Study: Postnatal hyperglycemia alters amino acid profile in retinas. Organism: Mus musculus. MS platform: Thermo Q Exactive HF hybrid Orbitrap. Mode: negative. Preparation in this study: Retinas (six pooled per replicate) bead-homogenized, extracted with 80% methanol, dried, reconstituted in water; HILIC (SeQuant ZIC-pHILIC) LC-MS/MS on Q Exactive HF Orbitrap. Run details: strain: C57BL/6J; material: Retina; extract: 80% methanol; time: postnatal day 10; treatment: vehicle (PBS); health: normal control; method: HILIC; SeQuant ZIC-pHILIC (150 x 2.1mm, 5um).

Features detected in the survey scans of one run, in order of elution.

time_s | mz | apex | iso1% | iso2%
1472 | 178.9744 | 1.5e4 | - | -
1474 | 824.7266 | 1.4e5 | - | -
1474 | 145.9824 | 1.3e5 | - | -
1474 | 440.8860 | 6.4e4 | - | -
1474 | 685.7750 | 6.1e4 | 12 | -
1474 | 348.3872 | 3.8e4 | - | -
1474 | 654.7887 | 3.6e4 | - | -
1474 | 683.4402 | 3.5e4 | - | -
1474 | 462.8683 | 3.0e4 | - | -
1474 | 732.0929 | 2.9e4 | - | -
1474 | 767.4139 | 2.6e4 | - | -
1474 | 91.0389 | 2.5e4 | - | -
1474 | 188.9862 | 2.5e4 | - | -
1474 | 420.8769 | 2.5e4 | - | -
1474 | 844.7204 | 2.3e4 | - | -
1474 | 895.3697 | 2.2e4 | - | -
1474 | 515.8504 | 2.1e4 | - | -
1474 | 409.8859 | 1.7e4 | - | -
1475 | 124.0004 | 1.5e5 | 5 | -
1475 | 506.8322 | 1.5e5 | 8 | 5
1475 | 356.9038 | 1.1e5 | 5 | -
1475 | 718.7620 | 1.0e5 | - | -
1475 | 484.8503 | 1.0e5 | 7 | -
1475 | 665.7795 | 8.1e4 | - | -
1475 | 312.9139 | 7.7e4 | - | -
1475 | 100.0005 | 6.9e4 | - | -
1475 | 791.7393 | 3.5e4 | - | -
1475 | 526.8285 | 3.3e4 | - | -
1475 | 802.7355 | 2.5e4 | - | -
1475 | 526.8412 | 2.5e4 | - | -
1475 | 621.8150 | 1.8e4 | - | -
1475 | 504.8597 | 1.5e4 | - | -
1476 | 100.9659 | 1.3e5 | - | -
1476 | 250.9393 | 1.2e5 | - | -
1476 | 378.8858 | 7.6e4 | - | -
1476 | 930.6913 | 7.5e4 | - | -
1476 | 101.0021 | 7.2e4 | - | -
1476 | 632.7930 | 6.0e4 | - | -
1476 | 106.0398 | 4.8e4 | - | -
1476 | 368.3835 | 3.6e4 | - | -
1476 | 144.9425 | 3.6e4 | - | -
1476 | 325.9035 | 2.9e4 | - | -
1476 | 789.4047 | 2.9e4 | - | -
1476 | 473.8592 | 2.8e4 | - | -
1476 | 166.9169 | 2.6e4 | - | -
1476 | 897.7038 | 2.5e4 | - | -
1476 | 84.9895 | 2.1e4 | - | -
1476 | 950.6866 | 1.8e4 | - | -
1476 | 696.7703 | 1.7e4 | - | -
1476 | 579.8241 | 1.6e4 | - | -
1476 | 873.3786 | 1.5e4 | - | -
1478 | 186.9713 | 3.6e4 | - | -
1478 | 122.9419 | 3.1e4 | - | -
1478 | 568.8329 | 2.6e4 | - | -
1478 | 134.9844 | 2.4e4 | - | -
1478 | 91.0052 | 2.4e4 | - | -
1478 | 184.9213 | 2.0e4 | - | -
1478 | 908.7054 | 1.9e4 | - | -
1479 | 100.9665 | 1.1e5 | - | -
1479 | 162.9221 | 3.9e4 | - | -
1479 | 166.9181 | 2.3e4 | - | -
1479 | 537.8323 | 1.9e4 | - | -
1479 | 228.8702 | 1.7e4 | - | -
1480 | 114.9351 | 4.7e4 | - | -
1480 | 146.9785 | 4.3e4 | - | -
1480 | 122.9914 | 2.6e4 | - | -
1480 | 101.0230 | 2.2e4 | - | -
1480 | 188.9845 | 2.1e4 | - | -
1480 | 295.4048 | 1.6e4 | - | -
1480 | 222.8571 | 1.5e4 | - | -
1482 | 101.0025 | 1.2e5 | - | -
1482 | 145.0053 | 3.3e4 | - | -
1484 | 100.9661 | 1.1e5 | - | -
1484 | 368.8837 | 2.5e4 | - | -
1486 | 673.7661 | 2.5e4 | - | -
1486 | 620.7837 | 2.2e4 | - | -
1486 | 726.7487 | 1.6e4 | - | -
1487 | 93.0177 | 5.7e4 | - | -
1487 | 779.7315 | 1.7e4 | - | -
1487 | 693.7625 | 1.5e4 | - | -
1488 | 567.8016 | 1.8e4 | - | -
1488 | 461.8372 | 1.7e4 | - | -
1488 | 342.8827 | 1.6e4 | - | -
1488 | 640.7801 | 1.6e4 | - | -
1490 | 408.8546 | 9.9e4 | 9 | -
1490 | 355.8726 | 9.1e4 | - | -
1490 | 375.8688 | 6.8e4 | - | -
1490 | 840.7009 | 2.8e4 | - | -
1490 | 562.7989 | 2.0e4 | - | -
1490 | 734.7360 | 2.0e4 | - | -
1490 | 397.8642 | 1.8e4 | - | -
1490 | 746.7431 | 1.6e4 | - | -
1491 | 522.8062 | 4.5e4 | - | -
1491 | 628.7709 | 4.4e4 | - | -
1493 | 456.8345 | 4.6e4 | - | -
1493 | 500.8244 | 3.4e4 | - | -
1493 | 383.8559 | 2.5e4 | - | -
1494 | 310.8773 | 1.3e5 | 5 | 7
1494 | 350.8698 | 1.2e5 | - | -
1494 | 363.8596 | 5.4e4 | - | -
1494 | 424.8287 | 3.7e4 | - | -
1494 | 538.7804 | 3.0e4 | - | -
1494 | 372.8778 | 2.6e4 | - | -
1494 | 644.7454 | 2.4e4 | - | -
1494 | 394.8596 | 2.0e4 | - | -
1494 | 456.8600 | 1.6e4 | - | -
1495 | 432.8157 | 8.7e4 | - | -
1495 | 366.8438 | 6.2e4 | - | -
1495 | 288.8954 | 3.5e4 | - | -
1495 | 371.8465 | 2.9e4 | - | -
1495 | 516.7986 | 2.5e4 | - | -
1495 | 472.8083 | 2.1e4 | - | -
1497 | 178.9331 | 1.3e5 | - | -
1497 | 554.7543 | 2.4e4 | - | -
1497 | 266.9133 | 2.2e4 | - | -
1497 | 94.9625 | 2.2e4 | - | -
1497 | 532.7722 | 2.0e4 | - | -
1497 | 410.8338 | 1.6e4 | - | -
1497 | 379.8334 | 1.6e4 | - | -
1497 | 472.8341 | 1.6e4 | - | -
1497 | 440.8027 | 1.6e4 | - | -
1498 | 260.8793 | 1.4e5 | - | -
1498 | 326.8512 | 1.1e5 | - | -
1498 | 448.7897 | 6.2e4 | - | -
1498 | 382.8179 | 4.6e4 | - | -
1498 | 156.9510 | 4.1e4 | - | -
1498 | 388.8519 | 2.8e4 | - | -
1498 | 426.8075 | 1.8e4 | - | -
1498 | 262.8775 | 1.7e4 | - | -
1498 | 488.8083 | 1.6e4 | - | -
1500 | 200.9410 | 1.3e5 | - | -
1500 | 342.8251 | 7.3e4 | - | -
1500 | 304.8693 | 4.1e4 | - | -
1500 | 244.9312 | 3.8e4 | - | -
1500 | 464.7636 | 3.7e4 | - | -
1500 | 404.8257 | 2.7e4 | - | -
1501 | 398.7915 | 2.7e4 | - | -
1501 | 91.0384 | 2.5e4 | - | -
1501 | 94.9960 | 2.3e4 | - | -
1501 | 504.7822 | 1.7e4 | - | -
1501 | 442.7814 | 1.6e4 | - | -
1503 | 480.7376 | 2.4e4 | - | -
1504 | 140.9385 | 2.5e4 | - | -
1506 | 116.9807 | 8.1e4 | - | -
1506 | 106.0399 | 4.3e4 | - | -
1507 | 93.0177 | 4.7e4 | - | -
1508 | 100.9659 | 1.5e4 | - | -
1510 | 160.9858 | 6.1e4 | - | -
1510 | 91.0054 | 2.3e4 | - | -
1510 | 94.9965 | 1.6e4 | - | -
1511 | 93.0177 | 5.0e4 | - | -
1511 | 238.8636 | 3.5e4 | - | -
1511 | 184.9285 | 3.2e4 | - | -
1513 | 91.0386 | 3.1e4 | - | -
1513 | 221.8899 | 1.9e4 | - | -
1514 | 106.0399 | 4.5e4 | - | -
1517 | 222.8847 | 1.2e5 | - | -
1517 | 134.9244 | 1.9e4 | - | -
1517 | 222.8907 | 1.5e4 | - | -
1518 | 161.9563 | 3.3e4 | - | -
1518 | 156.9384 | 1.8e4 | - | -
1518 | 506.7289 | 1.5e4 | - | -
1520 | 278.8514 | 5.4e4 | - | -
1520 | 93.0177 | 5.0e4 | - | -
1520 | 117.9536 | 4.0e4 | - | -
1520 | 338.8210 | 3.0e4 | - | -
1520 | 222.8602 | 2.7e4 | - | -
1520 | 161.9436 | 2.3e4 | - | -
1520 | 798.6436 | 2.1e4 | - | -
1520 | 656.6633 | 1.6e4 | - | -
1521 | 358.7992 | 1.4e5 | - | -
1521 | 240.8568 | 1.3e5 | - | -
1521 | 118.9625 | 1.2e5 | - | -
1521 | 160.9860 | 1.1e5 | - | -
1521 | 420.7996 | 9.6e4 | - | -
1521 | 362.8599 | 7.7e4 | - | -
1521 | 140.0050 | 7.4e4 | - | -
1521 | 218.9133 | 7.1e4 | - | -
1521 | 139.9453 | 6.6e4 | - | -
1521 | 382.8437 | 6.1e4 | - | -
1521 | 239.8621 | 4.8e4 | - | -
1521 | 322.8413 | 4.0e4 | - | -
1521 | 194.9484 | 2.5e4 | - | -
1521 | 738.6417 | 2.0e4 | - | -
1521 | 98.9475 | 1.9e4 | - | -
1521 | 72.9800 | 1.8e4 | - | -
1521 | 606.6855 | 1.7e4 | - | -
1521 | 120.0038 | 1.7e4 | - | -
1521 | 238.9249 | 1.6e4 | - | -
1521 | 586.7089 | 1.6e4 | - | -
1521 | 196.8659 | 1.6e4 | - | -
1523 | 74.9666 | 1.1e5 | - | -
1523 | 159.9643 | 7.0e4 | - | -
1523 | 138.9904 | 5.9e4 | - | -
1523 | 414.7656 | 4.5e4 | - | -
1523 | 600.7285 | 4.0e4 | - | -
1523 | 140.9714 | 3.6e4 | - | -
1523 | 736.6434 | 3.1e4 | - | -
1523 | 422.7977 | 2.9e4 | - | -
1523 | 232.9045 | 2.8e4 | - | -
1523 | 240.8628 | 2.7e4 | - | -
1523 | 182.9094 | 2.6e4 | - | -
1523 | 134.9690 | 2.4e4 | - | -
1523 | 714.5969 | 1.9e4 | - | -
1523 | 434.7355 | 1.8e4 | - | -
1523 | 555.7080 | 1.8e4 | - | -
1523 | 499.7770 | 1.7e4 | - | -
1523 | 194.9359 | 1.7e4 | - | -
1523 | 812.5542 | 1.6e4 | - | -
1523 | 226.2678 | 1.5e4 | - | -
1524 | 242.8945 | 1.1e5 | - | -
1524 | 236.7941 | 7.4e4 | - | -
1524 | 183.9644 | 5.8e4 | - | -
1524 | 254.8625 | 5.6e4 | - | -
1524 | 202.9006 | 4.0e4 | - | -
1524 | 698.6870 | 3.2e4 | - | -
1524 | 120.9985 | 3.0e4 | - | -
1524 | 100.9635 | 2.9e4 | - | -
1524 | 91.0386 | 2.8e4 | - | -
1524 | 91.0050 | 2.6e4 | - | -
1524 | 144.9533 | 2.2e4 | - | -
1524 | 196.9250 | 2.0e4 | - | -
1524 | 836.6001 | 1.8e4 | - | -
1524 | 620.7125 | 1.8e4 | - | -
1524 | 516.6818 | 1.8e4 | - | -
1524 | 478.7254 | 1.6e4 | - | -
1524 | 195.9411 | 1.5e4 | - | -
1524 | 238.7913 | 1.5e4 | - | -
1524 | 202.9067 | 1.5e4 | - | -
1525 | 512.6854 | 1.3e5 | - | -
1525 | 179.9286 | 1.1e5 | - | -
1525 | 115.9744 | 6.4e4 | - | -
1525 | 256.8694 | 6.3e4 | - | -
1525 | 340.8133 | 6.0e4 | - | -
1525 | 440.7693 | 5.0e4 | - | -
1525 | 574.6861 | 4.7e4 | - | -
1525 | 360.7974 | 4.2e4 | - | -
1525 | 296.8234 | 3.9e4 | - | -
1525 | 520.7560 | 3.7e4 | - | -
1525 | 402.8136 | 2.7e4 | - | -
1525 | 700.6857 | 2.3e4 | - | -
1525 | 190.8815 | 1.8e4 | - | -
1525 | 174.9230 | 1.7e4 | - | -
1525 | 244.8926 | 1.7e4 | - | -
1525 | 505.7299 | 1.7e4 | - | -
1525 | 487.7509 | 1.6e4 | - | -
1525 | 416.7638 | 1.6e4 | - | -
1525 | 314.8507 | 1.5e4 | - | -
1527 | 210.8811 | 1.3e5 | - | -
1527 | 598.7308 | 9.1e4 | - | -
1527 | 172.9250 | 9.0e4 | - | -
1527 | 636.6870 | 8.7e4 | 20 | -
1527 | 172.9161 | 8.5e4 | - | -
1527 | 500.7722 | 7.8e4 | - | -
1527 | 476.7275 | 7.7e4 | - | -
1527 | 514.6834 | 5.9e4 | - | -
1527 | 674.6428 | 5.8e4 | - | -
1527 | 612.6421 | 4.2e4 | - | -
1527 | 496.7116 | 3.5e4 | - | -
1527 | 676.6406 | 3.5e4 | 27 | -
1527 | 212.8792 | 3.2e4 | - | -
1527 | 614.6402 | 2.9e4 | - | -
1527 | 712.5982 | 2.9e4 | - | -
1527 | 576.6839 | 2.8e4 | - | -
1527 | 302.8575 | 2.5e4 | - | -
1527 | 156.9186 | 2.3e4 | - | -
1527 | 524.7075 | 2.1e4 | - | -
1527 | 123.9794 | 2.0e4 | - | -
1527 | 652.5964 | 2.0e4 | - | -
1527 | 340.8297 | 1.8e4 | - | -
1527 | 284.8853 | 1.7e4 | - | -
1527 | 628.5220 | 1.5e4 | - | -
1528 | 160.9119 | 1.2e5 | - | -
1528 | 378.7693 | 2.9e4 | - | -
1528 | 300.8650 | 2.6e4 | - | -
1528 | 272.8374 | 2.1e4 | - | -
1528 | 774.5991 | 1.5e4 | - | -
1529 | 194.9071 | 5.4e4 | - | -
1529 | 460.8183 | 2.7e4 | - | -
1529 | 154.8792 | 2.2e4 | - | -
1529 | 280.8504 | 1.8e4 | - | -
1529 | 353.5432 | 1.5e4 | - | -
1531 | 160.9109 | 1.2e5 | - | -
1531 | 282.8873 | 8.1e4 | - | -
1531 | 638.6848 | 5.1e4 | - | -
1531 | 458.7557 | 3.3e4 | - | -
1531 | 155.9176 | 2.7e4 | - | -
1531 | 354.8277 | 1.6e4 | - | -
1531 | 587.7074 | 1.6e4 | - | -
1531 | 675.6424 | 1.5e4 | - | -
1532 | 160.9846 | 1.2e5 | - | -
1532 | 140.0038 | 8.3e4 | - | -
1532 | 236.9258 | 7.4e4 | - | -
1532 | 198.9542 | 5.3e4 | - | -
1532 | 96.0012 | 4.3e4 | - | -
1532 | 134.9148 | 3.5e4 | - | -
1532 | 154.9489 | 2.2e4 | - | -
1532 | 72.9796 | 2.1e4 | - | -
1532 | 568.6517 | 1.6e4 | - | -
1532 | 173.9620 | 1.5e4 | - | -
1533 | 116.9360 | 1.3e5 | - | -
1533 | 160.9122 | 8.8e4 | - | -
1533 | 139.9451 | 5.6e4 | - | -
1533 | 93.0177 | 5.5e4 | - | -
1533 | 236.7962 | 4.8e4 | - | -
1533 | 198.8549 | 4.1e4 | - | -
1533 | 95.9679 | 3.1e4 | - | -
1533 | 222.8621 | 2.6e4 | - | -
1533 | 650.5977 | 2.5e4 | - | -
1533 | 91.0364 | 2.4e4 | - | -
1533 | 575.6857 | 2.0e4 | - | -
1533 | 625.6631 | 1.9e4 | - | -
1533 | 556.7074 | 1.7e4 | - | -
1534 | 486.7518 | 2.2e4 | - | -
1534 | 190.8910 | 2.2e4 | - | -
1534 | 72.9575 | 1.7e4 | - | -
1534 | 202.9171 | 1.6e4 | - | -
1535 | 92.0242 | 3.8e4 | - | -
1537 | 129.0546 | 5.2e4 | - | -
1537 | 198.9563 | 3.2e4 | - | -
1537 | 236.9281 | 3.1e4 | - | -
1538 | 93.0177 | 6.0e4 | - | -
1538 | 94.9624 | 2.1e4 | - | -
1538 | 525.7069 | 1.8e4 | - | -
1545 | 92.0242 | 3.4e4 | - | -
1546 | 94.9960 | 2.1e4 | - | -
1551 | 91.0385 | 2.5e4 | - | -
1554 | 91.0367 | 2.1e4 | - | -
1556 | 93.0177 | 5.8e4 | - | -
1558 | 480.7376 | 2.2e4 | - | -
1560 | 398.7917 | 2.7e4 | - | -
1560 | 404.8257 | 2.2e4 | - | -
1563 | 342.8252 | 6.1e4 | - | -
1563 | 91.0052 | 2.2e4 | - | -
1564 | 94.9628 | 2.4e4 | - | -
1565 | 260.8795 | 1.1e5 | - | -
1565 | 382.8179 | 3.2e4 | - | -
1565 | 464.7638 | 2.4e4 | - | -
1565 | 262.8777 | 1.7e4 | - | -
1567 | 304.8694 | 3.2e4 | - | -
1568 | 448.7899 | 2.6e4 | - | -
1568 | 91.0362 | 1.6e4 | - | -
1569 | 178.9332 | 6.9e4 | - | -
1569 | 326.8513 | 6.4e4 | - | -
1569 | 366.8439 | 3.7e4 | - | -
1569 | 388.8521 | 1.6e4 | - | -
1569 | 116.9387 | 1.5e4 | - | -
1574 | 432.8158 | 2.6e4 | - | -
1575 | 244.9054 | 1.2e5 | - | -
1575 | 94.9963 | 2.3e4 | - | -
1575 | 94.9631 | 2.3e4 | - | -
1578 | 114.9352 | 4.0e4 | - | -
1578 | 91.0365 | 2.1e4 | - | -
1579 | 238.8884 | 3.2e4 | - | -
1579 | 94.9959 | 2.4e4 | - | -
1580 | 310.8775 | 7.3e4 | - | -
1582 | 350.8701 | 4.6e4 | - | -
1583 | 93.0178 | 5.5e4 | - | -
1583 | 288.8955 | 2.3e4 | - | -
1583 | 278.8812 | 2.0e4 | - | -
1586 | 416.8420 | 3.1e4 | - | -
1586 | 91.0389 | 2.3e4 | - | -
1586 | 194.9515 | 2.3e4 | - | -
1590 | 93.0178 | 5.4e4 | - | -
1593 | 94.9625 | 2.4e4 | - | -
1596 | 122.9924 | 1.7e4 | - | -
1597 | 95.9846 | 2.1e4 | - | -
1597 | 344.8531 | 2.0e4 | - | -
1600 | 94.9961 | 2.3e4 | - | -
1600 | 91.0365 | 2.1e4 | - | -
1601 | 96.9763 | 7.4e4 | - | -
1603 | 93.0178 | 5.6e4 | - | -
1611 | 96.9589 | 1.3e5 | - | -
1611 | 93.0178 | 5.8e4 | - | -
1612 | 94.9625 | 2.4e4 | - | -
1612 | 91.0051 | 2.1e4 | - | -
1619 | 94.9966 | 2.3e4 | - | -
1623 | 91.0389 | 2.5e4 | - | -
1629 | 93.0178 | 5.8e4 | - | -
1633 | 194.9515 | 2.9e4 | - | -
1640 | 93.0178 | 5.0e4 | - | -
1641 | 91.0365 | 2.1e4 | - | -
1643 | 94.9960 | 2.4e4 | - | -
1651 | 93.0178 | 5.5e4 | - | -
1651 | 154.9464 | 3.5e4 | - | -
1656 | 93.0178 | 5.1e4 | - | -
1658 | 94.9629 | 2.2e4 | - | -
1661 | 91.0388 | 2.4e4 | - | -
1661 | 91.0055 | 1.7e4 | - | -
1665 | 94.9962 | 2.2e4 | - | -
1674 | 91.0388 | 2.5e4 | - | -
1674 | 94.9965 | 2.1e4 | - | -
1678 | 91.0364 | 2.0e4 | - | -
1683 | 94.9625 | 2.2e4 | - | -
1683 | 91.0051 | 2.1e4 | - | -
1687 | 94.9631 | 2.3e4 | - | -
1691 | 96.9763 | 6.7e4 | - | -
1692 | 91.0388 | 2.6e4 | - | -
1694 | 94.9964 | 2.2e4 | - | -
1697 | 93.0177 | 5.5e4 | - | -
